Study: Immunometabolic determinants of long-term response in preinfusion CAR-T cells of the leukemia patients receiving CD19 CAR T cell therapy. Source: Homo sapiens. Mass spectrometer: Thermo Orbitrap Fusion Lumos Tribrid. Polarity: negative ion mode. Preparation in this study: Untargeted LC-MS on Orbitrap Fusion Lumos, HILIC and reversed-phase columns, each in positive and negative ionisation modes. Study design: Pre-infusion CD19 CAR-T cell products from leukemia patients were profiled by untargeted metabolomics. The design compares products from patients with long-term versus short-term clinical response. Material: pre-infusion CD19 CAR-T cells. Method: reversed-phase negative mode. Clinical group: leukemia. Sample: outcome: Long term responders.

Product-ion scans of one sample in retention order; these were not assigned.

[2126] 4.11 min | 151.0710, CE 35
86.0510, 36.6
88.0667, 100.0
106.0772, 87.6
151.0703, 31.2

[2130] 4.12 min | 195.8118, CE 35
89.0211, 5.1
113.0210, 4.5
160.8418, 100.0
195.8107, 25.6

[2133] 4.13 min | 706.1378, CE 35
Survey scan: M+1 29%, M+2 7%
96.9700, 89.8
134.0478, 10.8
158.9262, 18.8
176.9365, 7.8
200.9371, 3.6
261.0976, 15.1
272.9586, 6.0
346.0578, 66.7
359.0751, 38.2
408.0137, 6.7
426.0237, 4.5
468.0354, 5.0
706.1403, 100.0

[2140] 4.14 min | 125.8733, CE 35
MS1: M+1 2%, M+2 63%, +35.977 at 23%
51.9095, 15.3
54.0309, 16.6
69.0497, 15.1
111.1361, 16.7
125.8727, 100.0

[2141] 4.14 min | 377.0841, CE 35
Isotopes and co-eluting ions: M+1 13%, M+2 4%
78.9587, 43.3
96.9691, 100.0
138.9795, 15.1
148.0480, 9.9
165.0743, 40.3

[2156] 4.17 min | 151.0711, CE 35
86.0510, 38.6
88.0667, 100.0
106.0772, 93.5
151.0704, 41.8

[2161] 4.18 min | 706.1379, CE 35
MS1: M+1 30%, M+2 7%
96.9700, 100.0
120.1322, 5.7
134.0472, 9.8
150.9356, 5.1
158.8840, 4.9
158.9262, 26.9
163.0637, 5.5
176.9368, 10.3
201.8979, 5.4
346.0577, 56.6
359.0745, 10.7
408.0129, 11.3
500.1624, 6.0
706.1405, 47.6

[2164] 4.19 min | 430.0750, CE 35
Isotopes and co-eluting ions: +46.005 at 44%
82.9461, 7.2
126.9359, 23.8
127.9437, 9.3
176.0119, 9.2
217.9857, 6.1
220.0014, 50.8
221.0093, 5.0
222.0170, 31.1
238.0121, 23.6
266.0067, 100.0
340.0780, 5.1

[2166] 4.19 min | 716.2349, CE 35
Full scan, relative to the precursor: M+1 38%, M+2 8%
126.9368, 10.5
176.0133, 5.5
220.0031, 14.2
238.0140, 5.4
254.0089, 5.2
325.0701, 9.1
340.0808, 4.0
369.0600, 7.2
384.0711, 5.0
386.0866, 100.0

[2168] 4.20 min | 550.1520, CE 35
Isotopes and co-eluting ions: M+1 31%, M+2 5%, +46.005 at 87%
126.9357, 8.9
220.0011, 7.3
384.0679, 4.1
386.0834, 100.0

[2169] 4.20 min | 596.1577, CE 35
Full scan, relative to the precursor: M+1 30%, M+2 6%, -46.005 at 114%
126.9357, 10.5
220.0010, 17.0
222.0168, 4.1
266.0064, 37.6
384.0678, 4.3
386.0833, 100.0

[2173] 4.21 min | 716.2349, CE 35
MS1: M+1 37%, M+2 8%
176.0128, 4.3
220.0028, 8.5
238.0132, 5.1
254.0077, 4.8
325.0691, 5.8
326.0726, 5.8
369.0597, 4.3
386.0864, 88.5
387.0895, 100.0

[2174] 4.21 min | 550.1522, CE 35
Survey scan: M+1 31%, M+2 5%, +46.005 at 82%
82.9461, 5.2
126.9358, 10.2
127.9435, 4.5
165.0744, 9.1
176.0120, 4.0
220.0012, 5.8
221.0088, 8.1
310.0209, 5.2
385.0719, 7.9
386.0836, 47.3
387.0863, 100.0
403.0863, 14.5
415.1087, 4.2

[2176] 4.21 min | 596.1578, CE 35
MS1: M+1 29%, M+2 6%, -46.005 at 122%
82.8823, 5.2
126.9359, 10.9
186.1069, 4.8
220.0011, 19.2
221.0039, 12.7
222.0171, 6.7
266.0070, 35.1
267.0096, 19.2
385.0710, 8.7
386.0838, 51.0
387.0868, 100.0
431.0420, 7.1
500.0573, 6.3

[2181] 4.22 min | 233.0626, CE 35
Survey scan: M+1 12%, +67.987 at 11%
72.0088, 12.6
96.9692, 5.9
148.0483, 52.5
165.0747, 100.0

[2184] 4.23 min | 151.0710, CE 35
86.0509, 36.4
88.0666, 96.7
106.0771, 100.0
107.0497, 4.1
151.0702, 33.7

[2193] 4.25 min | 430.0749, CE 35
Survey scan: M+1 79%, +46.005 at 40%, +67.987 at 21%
82.9461, 7.9
126.9358, 18.6
127.9437, 9.2
173.9958, 5.0
176.0120, 9.3
217.9859, 5.7
220.0013, 47.6
222.0170, 25.1
238.0119, 21.5
266.0067, 100.0
340.0785, 5.2

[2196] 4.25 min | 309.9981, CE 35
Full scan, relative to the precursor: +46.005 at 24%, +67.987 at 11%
84.9563, 4.1
101.9406, 100.0
126.9469, 4.9
127.9440, 4.9
145.9304, 29.3
155.9142, 4.6

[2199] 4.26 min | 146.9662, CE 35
58.9586, 7.9
61.9880, 100.0

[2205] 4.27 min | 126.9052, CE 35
59.9021, 3.0
83.0498, 8.6
83.8920, 2.7
126.9046, 100.0

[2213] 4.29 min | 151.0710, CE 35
86.0509, 42.4
88.0666, 100.0
106.0771, 86.0
151.0702, 35.1

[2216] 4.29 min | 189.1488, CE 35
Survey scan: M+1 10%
56.9632, 32.4
61.9880, 24.3
70.0434, 16.4
72.9701, 17.0
73.9625, 16.2
75.9745, 16.5
81.0452, 21.3
88.9325, 20.5
100.9332, 44.7
100.9529, 100.0
127.8697, 28.0
143.8646, 84.7
144.8711, 21.8
144.8970, 54.2
144.9430, 20.7
160.8919, 56.2
161.8752, 35.2
161.8936, 21.0
176.9212, 16.7
189.1480, 55.2

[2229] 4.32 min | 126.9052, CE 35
55.0187, 4.3
72.0995, 3.8
80.9165, 7.4
83.0498, 4.1
92.0890, 3.7
103.1284, 3.2
111.0110, 3.8
126.9046, 100.0

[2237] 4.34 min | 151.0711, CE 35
86.0509, 36.0
88.0666, 100.0
106.0771, 83.4
109.0402, 5.1
151.0701, 28.0

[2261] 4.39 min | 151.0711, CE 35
86.0511, 28.4
88.0667, 100.0
106.0772, 81.5
151.0704, 31.3

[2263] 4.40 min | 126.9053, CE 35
80.9165, 4.8
83.0501, 3.9
96.1049, 3.5
126.9047, 100.0

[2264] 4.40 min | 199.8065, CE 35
101.0007, 8.8
109.9027, 15.3
114.9513, 11.6
115.9511, 9.4
126.9127, 10.5
135.0448, 14.3
162.8386, 89.9
164.8355, 100.0
196.2246, 10.5
197.8844, 8.6
199.8045, 28.4

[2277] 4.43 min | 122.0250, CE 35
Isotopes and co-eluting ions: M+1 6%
66.0345, 27.7
79.9844, 4.8
82.0550, 4.1
94.0294, 100.0
122.0243, 71.5

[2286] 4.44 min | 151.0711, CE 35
86.0510, 30.2
88.0667, 100.0
106.0773, 98.8
107.0502, 4.4
109.0404, 4.2
151.0703, 40.0

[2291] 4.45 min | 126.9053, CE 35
55.0185, 2.7
63.9257, 2.4
80.9165, 5.9
83.0499, 4.3
99.9430, 2.0
107.9119, 2.3
126.9044, 100.0

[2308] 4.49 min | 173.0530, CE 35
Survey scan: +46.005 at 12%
104.0616, 14.3
104.9955, 2.2
106.0773, 14.1
111.0812, 2.9
126.9047, 2.7
144.0540, 3.4
146.0697, 41.0
173.0522, 100.0

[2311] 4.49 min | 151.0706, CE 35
86.0511, 33.3
88.0666, 100.0
106.0772, 83.6
151.0703, 27.5

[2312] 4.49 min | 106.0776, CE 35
61.0202, 0.8
86.0510, 2.8
88.0666, 3.0
106.0771, 100.0

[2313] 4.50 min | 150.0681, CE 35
85.0477, 38.3
86.0511, 7.6
87.0633, 100.0
88.0667, 22.0
105.0739, 89.2
106.0773, 18.5
150.0671, 40.8

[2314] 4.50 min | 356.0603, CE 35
158.9884, 22.8
161.0040, 5.2
175.9909, 3.6
203.9812, 56.6
205.9968, 86.9
207.0045, 5.8
222.9996, 6.8
235.0272, 26.9
280.0199, 54.1
356.0592, 100.0

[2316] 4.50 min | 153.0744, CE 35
86.0510, 35.4
88.0667, 100.0
90.0709, 31.7
104.9954, 6.8
106.0772, 61.9
108.0815, 56.7
153.0746, 39.8

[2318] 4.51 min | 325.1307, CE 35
88.0667, 5.6
106.0772, 8.3
146.0698, 8.8
151.0704, 15.3
173.0521, 100.0

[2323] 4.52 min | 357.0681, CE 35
88.0667, 1.7
104.0615, 18.4
106.0771, 15.4
144.0015, 1.8
151.0699, 2.1
159.9964, 6.9
162.0124, 2.3
175.9911, 3.5
178.0068, 7.1
194.0019, 2.4
196.0174, 8.2
204.9806, 2.3
204.9895, 4.6
207.0050, 8.9
208.0902, 1.7
222.0231, 1.8
223.0000, 13.7
236.0273, 2.1
249.0701, 4.9
265.0653, 11.4
267.0808, 39.9
294.0633, 3.2
310.0587, 3.4
312.0742, 10.6
339.0566, 14.3
357.0671, 100.0

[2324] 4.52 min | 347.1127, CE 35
88.0668, 6.3
106.0774, 12.1
146.0698, 10.7
151.0706, 38.8
173.0522, 100.0
347.1117, 15.5

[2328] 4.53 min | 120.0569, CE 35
61.0201, 74.9
61.9880, 28.6
62.0056, 11.0
69.9077, 9.4
75.0632, 100.0
76.0478, 13.6
102.0459, 22.9
120.0563, 67.9
